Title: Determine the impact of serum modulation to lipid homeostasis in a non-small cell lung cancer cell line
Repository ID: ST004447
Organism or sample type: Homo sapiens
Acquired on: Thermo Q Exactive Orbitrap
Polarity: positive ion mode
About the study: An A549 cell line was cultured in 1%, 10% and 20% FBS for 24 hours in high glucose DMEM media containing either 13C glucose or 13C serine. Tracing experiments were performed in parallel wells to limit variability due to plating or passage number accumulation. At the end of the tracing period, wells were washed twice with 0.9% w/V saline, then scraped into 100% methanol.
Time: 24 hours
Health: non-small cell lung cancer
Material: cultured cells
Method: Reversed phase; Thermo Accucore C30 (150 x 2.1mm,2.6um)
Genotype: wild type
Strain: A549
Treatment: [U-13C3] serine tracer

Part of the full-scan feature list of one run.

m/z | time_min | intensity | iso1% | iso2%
945.730 | 24.22 | 6.2e5 | 63 | -
712.602 | 24.22 | 2.5e5 | 53 | -
1016.863 | 24.22 | 2.2e5 | 80 | -
627.533 | 24.23 | 1.5e5 | - | -
888.444 | 24.23 | 1.3e5 | - | -
921.730 | 24.24 | 3.6e5 | 65 | -
815.710 | 24.24 | 2.6e5 | 58 | -
982.822 | 24.24 | 1.3e5 | - | -
908.805 | 24.24 | 1.3e5 | - | -
904.814 | 24.24 | 1.1e5 | - | -
920.775 | 24.24 | 1.1e5 | - | -
594.550 | 24.25 | 4.7e5 | 50 | -
1080.894 | 24.25 | 4.2e5 | 64 | 27
780.743 | 24.25 | 3.4e5 | 55 | -
958.821 | 24.25 | 1.8e5 | 82 | -
537.489 | 24.25 | 1.1e5 | - | -
906.791 | 24.25 | 1.0e5 | 75 | -
866.811 | 24.27 | 8.4e5 | - | -
888.747 | 24.27 | 4.8e5 | 59 | 16
943.771 | 24.28 | 9.6e4 | - | -
357.147 | 24.31 | 1.2e5 | - | -
754.728 | 24.32 | 2.2e5 | - | -
716.618 | 24.33 | 2.6e5 | 51 | -
523.490 | 24.33 | 9.6e4 | - | -
721.575 | 24.34 | 1.0e5 | - | -
1316.360 | 24.35 | 5.2e5 | - | -
1318.358 | 24.35 | 1.2e5 | - | -
337.074 | 24.35 | 1.0e5 | - | -
1313.362 | 24.36 | 1.3e5 | 245 | -
1316.859 | 24.37 | 3.8e5 | 42 | -
1317.360 | 24.38 | 2.5e5 | - | -
1010.821 | 24.38 | 2.2e5 | 32 | -
945.787 | 24.38 | 1.6e5 | 70 | -
942.839 | 24.40 | 3.9e5 | - | -
935.745 | 24.40 | 9.2e4 | - | -
983.802 | 24.41 | 7.1e5 | 69 | -
1009.818 | 24.41 | 2.7e5 | - | -
371.162 | 24.41 | 1.2e5 | - | -
992.854 | 24.41 | 1.1e5 | - | -
566.541 | 24.42 | 1.2e5 | - | -
590.229 | 24.42 | 1.2e5 | - | -
932.853 | 24.42 | 9.1e4 | - | -
919.772 | 24.43 | 3.1e5 | 63 | -
645.664 | 24.43 | 1.0e5 | - | -
923.745 | 24.44 | 8.4e5 | 57 | 21
973.761 | 24.44 | 3.9e5 | 76 | 27
999.777 | 24.44 | 2.0e5 | - | -
556.297 | 24.44 | 1.1e5 | - | -
425.310 | 24.45 | 1.0e5 | - | -
852.248 | 24.46 | 1.1e5 | - | -
1007.873 | 24.47 | 2.7e5 | - | -
703.213 | 24.47 | 2.5e5 | - | -
935.825 | 24.47 | 1.7e5 | - | -
921.730 | 24.47 | 1.7e5 | 59 | -
615.450 | 24.47 | 1.2e5 | - | -
304.248 | 24.47 | 1.0e5 | - | -
905.755 | 24.48 | 5.7e5 | 69 | -
917.826 | 24.48 | 2.7e5 | 40 | -
1015.848 | 24.48 | 1.4e5 | - | -
665.460 | 24.48 | 1.2e5 | - | -
332.330 | 24.48 | 1.1e5 | - | -
1072.305 | 24.48 | 9.4e4 | - | -
551.270 | 24.49 | 5.1e5 | - | -
463.130 | 24.49 | 3.2e5 | - | -
623.310 | 24.49 | 2.7e5 | - | -
848.631 | 24.49 | 2.3e5 | 37 | -
356.068 | 24.49 | 1.5e5 | - | -
329.210 | 24.49 | 1.2e5 | - | -
512.379 | 24.49 | 1.2e5 | - | -
396.295 | 24.50 | 3.4e5 | - | -
572.326 | 24.50 | 2.9e5 | - | -
384.295 | 24.50 | 2.7e5 | - | -
934.820 | 24.50 | 2.7e5 | - | -
324.201 | 24.50 | 2.4e5 | - | -
777.231 | 24.50 | 1.9e5 | - | -
698.358 | 24.50 | 1.8e5 | - | -
907.846 | 24.50 | 1.7e5 | - | -
985.838 | 24.50 | 1.6e5 | - | -
1100.274 | 24.50 | 1.5e5 | - | -
966.733 | 24.50 | 1.4e5 | - | -
836.237 | 24.50 | 1.4e5 | - | -
358.367 | 24.50 | 1.3e5 | - | -
450.232 | 24.50 | 1.3e5 | - | -
484.347 | 24.50 | 1.2e5 | - | -
1132.313 | 24.50 | 1.2e5 | - | -
522.203 | 24.50 | 1.1e5 | - | -
566.571 | 24.50 | 1.1e5 | - | -
360.362 | 24.50 | 9.9e4 | - | -
948.748 | 24.51 | 2.3e5 | 53 | -
939.714 | 24.51 | 2.3e5 | - | -
688.198 | 24.51 | 1.6e5 | - | -
525.274 | 24.52 | 2.5e5 | - | -
468.389 | 24.52 | 1.5e5 | - | -
925.269 | 24.52 | 1.3e5 | - | -
566.540 | 24.52 | 1.2e5 | - | -
557.408 | 24.52 | 1.2e5 | - | -
1250.300 | 24.52 | 1.2e5 | - | -
999.288 | 24.52 | 1.1e5 | - | -
1378.326 | 24.52 | 1.0e5 | - | -
503.107 | 24.52 | 9.1e4 | - | -
